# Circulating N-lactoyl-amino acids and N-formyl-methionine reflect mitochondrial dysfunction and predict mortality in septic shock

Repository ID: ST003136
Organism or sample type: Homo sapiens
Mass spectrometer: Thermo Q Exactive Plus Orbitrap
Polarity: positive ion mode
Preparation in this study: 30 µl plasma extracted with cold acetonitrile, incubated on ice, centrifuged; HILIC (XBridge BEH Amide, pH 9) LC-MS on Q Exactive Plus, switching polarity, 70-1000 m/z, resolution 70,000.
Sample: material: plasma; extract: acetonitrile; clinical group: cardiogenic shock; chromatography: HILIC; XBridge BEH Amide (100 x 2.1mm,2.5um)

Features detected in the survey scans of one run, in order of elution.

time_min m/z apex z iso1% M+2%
2.25 309.109 5.0e4 - - -
2.25 109.101 3.8e4 - - -
2.27 524.412 9.3e4 - - -
2.27 479.334 9.3e4 - - -
2.27 167.056 8.1e4 - - -
2.27 152.100 6.3e4 - - -
2.27 473.194 6.3e4 - - -
2.27 442.353 5.9e4 - - -
2.27 213.160 3.7e4 - - -
2.29 169.097 2.7e5 1 12 -
2.29 603.396 5.5e4 - - -
2.29 115.095 3.7e4 - - -
2.31 183.113 1.1e6 - - -
2.31 130.086 4.9e5 - - -
2.31 566.321 3.9e5 1 31 -
2.31 72.081 2.4e5 - - -
2.31 582.424 2.4e5 1 30 -
2.31 251.128 1.8e5 - - -
2.31 124.076 1.4e5 - - -
2.31 81.045 1.4e5 - - -
2.31 496.217 1.1e5 2 97 -
2.31 532.338 1.1e5 1 40 -
2.31 176.071 9.5e4 - - -
2.31 541.369 8.7e4 - - -
2.31 317.150 8.0e4 - - -
2.31 328.058 8.0e4 - - -
2.31 174.082 7.6e4 - - -
2.31 241.093 7.4e4 - - -
2.31 75.044 6.4e4 - - -
2.31 209.117 6.3e4 - - -
2.31 977.655 6.3e4 - - -
2.31 178.035 5.8e4 - - -
2.31 115.050 5.6e4 - - -
2.31 110.183 5.5e4 - - -
2.31 963.639 5.0e4 - - -
2.31 146.980 4.9e4 - - -
2.31 71.073 4.2e4 - - -
2.33 154.050 5.4e5 - - -
2.33 104.107 4.6e5 - - -
2.33 116.071 4.5e5 - - -
2.33 580.409 3.4e5 1 34 -
2.33 528.310 2.3e5 1 36 -
2.33 497.374 1.5e5 - - -
2.33 127.087 1.0e5 - - -
2.33 495.966 1.0e5 - - -
2.33 522.396 9.7e4 - - -
2.33 989.656 9.2e4 1 62 -
2.33 438.298 7.4e4 - - -
2.33 392.288 5.8e4 - - -
2.33 157.975 5.6e4 - - -
2.33 176.139 4.4e4 - - -
2.33 147.003 3.7e4 - - -
2.35 508.376 6.6e5 1 29 -
2.35 328.248 6.4e5 1 21 -
2.35 578.392 4.7e5 1 33 -
2.35 177.066 4.3e5 1 18 -
2.35 508.340 4.2e5 - - -
2.35 543.326 4.2e5 - - -
2.35 326.061 2.4e5 - - -
2.35 471.197 1.4e5 - - -
2.35 510.393 1.4e5 1 37 -
2.35 560.311 1.3e5 - - -
2.35 495.977 9.9e4 - - -
2.35 177.112 8.2e4 - - -
2.35 118.068 6.8e4 - - -
2.35 339.236 6.1e4 - - -
2.35 327.008 6.1e4 - - -
2.35 124.334 5.3e4 - - -
2.35 138.066 3.6e4 - - -
2.37 478.328 2.2e5 - - -
2.37 259.177 2.1e5 - - -
2.37 388.306 1.2e5 1 37 -
2.37 497.392 9.7e4 - - -
2.37 552.378 7.8e4 - - -
2.37 530.322 7.7e4 - - -
2.37 329.005 7.0e4 - - -
2.37 110.184 6.3e4 - - -
2.37 123.092 5.7e4 - - -
2.37 71.072 5.5e4 - - -
2.37 416.337 5.3e4 - - -
2.37 187.126 5.1e4 - - -
2.37 800.672 4.8e4 - - -
2.37 440.337 4.1e4 - - -
2.37 191.022 3.9e4 - - -
2.39 496.310 9.8e5 1 21 -
2.39 168.113 5.1e5 1 10 -
2.39 175.048 4.5e5 - - -
2.39 114.091 4.5e5 - - -
2.39 80.050 4.5e5 - - -
2.39 386.290 2.6e5 - - -
2.39 194.081 2.1e5 - - -
2.39 496.281 1.8e5 - - -
2.39 184.116 1.3e5 - - -
2.39 279.170 8.8e4 - - -
2.39 765.987 8.4e4 2 100 -
2.39 94.065 6.5e4 - - -
2.39 218.150 6.5e4 - - -
2.39 448.306 6.4e4 - - -
2.39 228.232 6.1e4 - - -
2.39 615.245 5.2e4 - - -
